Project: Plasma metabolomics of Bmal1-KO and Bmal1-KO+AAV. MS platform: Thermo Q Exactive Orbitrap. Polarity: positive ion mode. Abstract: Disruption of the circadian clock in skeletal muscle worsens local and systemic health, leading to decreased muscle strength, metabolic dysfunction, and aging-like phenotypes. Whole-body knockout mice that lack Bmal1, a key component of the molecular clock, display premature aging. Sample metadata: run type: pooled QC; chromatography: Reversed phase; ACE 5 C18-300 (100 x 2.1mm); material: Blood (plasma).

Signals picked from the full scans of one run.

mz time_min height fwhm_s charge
165.991 0.06 2.7e5 1 -
133.974 0.06 1.9e5 1 -
114.960 0.06 1.6e5 1 -
136.462 0.06 1.1e5 1 -
244.190 0.06 3.2e5 1 -
116.529 0.06 3.1e5 1 -
130.533 0.06 3.0e5 1 -
125.071 0.06 2.9e5 1 -
250.177 0.06 2.7e5 1 -
108.015 0.06 2.5e5 1 -
196.016 0.06 1.8e5 1 -
806.564 0.06 1.3e5 1 -
74.061 0.06 3.7e5 1 -
129.102 0.06 2.1e5 1 -
74.097 0.06 1.4e5 1 -
215.069 0.07 2.1e5 1 -
156.975 0.07 2.1e5 1 -
128.107 0.07 1.6e5 2 -
128.071 0.07 7.1e4 28 -
195.993 0.07 3.8e5 3 -
282.909 0.07 3.4e5 1 -
83.536 0.07 3.3e5 5 -
95.044 0.07 3.2e5 1 -
83.038 0.07 2.7e5 1 -
94.546 0.07 2.6e5 1 -
108.023 0.07 1.9e5 2 -
122.547 0.07 1.8e5 1 -
241.883 0.07 1.8e5 2 -
307.095 0.07 1.6e5 1 -
168.483 0.07 1.4e5 1 -
126.972 0.07 1.3e5 9 -
204.137 0.07 1.1e5 2 -
116.524 0.07 7.9e4 1 -
271.916 0.07 5.5e4 1 -
138.055 0.07 4.9e4 19 -
413.265 0.07 4.7e4 32 -
124.956 0.07 4.1e4 1 -
149.956 0.07 3.5e5 1 -
200.972 0.07 3.0e5 36 1
197.992 0.07 1.9e5 2 -
89.940 0.07 1.8e5 1 -
249.969 0.07 1.8e5 1 -
125.964 0.07 1.6e5 4 -
275.887 0.07 1.5e5 1 -
226.954 0.07 1.4e5 5 -
258.885 0.07 1.1e5 1 -
167.998 0.07 1.0e5 2 -
303.883 0.07 1.0e5 2 -
346.008 0.07 8.9e4 1 -
137.964 0.07 7.5e4 2 -
278.896 0.07 5.4e4 1 -
208.943 0.08 2.5e5 2 -
236.938 0.08 1.4e5 29 -
227.982 0.08 7.7e4 3 -
174.976 0.08 6.3e4 13 -
116.972 0.08 5.1e4 16 -
125.529 0.08 4.7e4 2 -
204.984 0.08 4.1e4 3 -
126.955 0.08 7.9e4 6 -
199.029 0.08 5.7e4 2 -
170.487 0.08 5.4e4 9 -
189.979 0.08 3.4e4 1 -
104.071 0.09 1.1e5 11 -
190.003 0.09 7.4e4 2 -
171.034 0.09 3.5e4 4 -
202.987 0.09 4.9e4 8 -
232.979 0.09 3.8e4 13 -
144.065 0.11 1.2e5 10 -
102.055 0.12 7.7e4 32 -
163.132 0.13 8.2e4 32 -
133.086 0.13 7.3e4 32 -
198.000 0.13 6.8e4 9 -
147.101 0.13 3.4e4 20 -
183.101 0.14 1.9e5 36 -
215.164 0.14 1.7e5 36 1
145.049 0.14 1.7e5 21 -
100.025 0.14 5.2e4 7 -
165.127 0.14 3.8e4 31 -
145.086 0.14 4.6e4 26 -
151.096 0.14 4.1e4 31 -
86.060 0.15 1.1e5 33 -
223.095 0.15 5.0e4 35 -
158.125 0.15 3.7e4 29 -
84.045 0.15 9.4e4 28 -
149.117 0.15 5.3e4 30 -
197.117 0.15 4.1e4 32 -
135.101 0.16 2.4e5 35 -
122.060 0.16 7.9e4 36 -
169.158 0.16 6.2e4 31 -
126.099 0.16 3.7e4 31 -
143.070 0.16 1.1e5 35 -
114.055 0.16 9.1e4 32 -
153.054 0.17 3.0e5 26 1
121.101 0.17 1.5e5 36 -
195.174 0.17 6.1e4 32 -
140.115 0.17 5.9e4 32 -
142.094 0.17 3.8e4 16 -
251.163 0.17 3.4e4 30 -
149.980 0.17 3.4e4 8 -
110.105 0.17 4.2e4 32 -
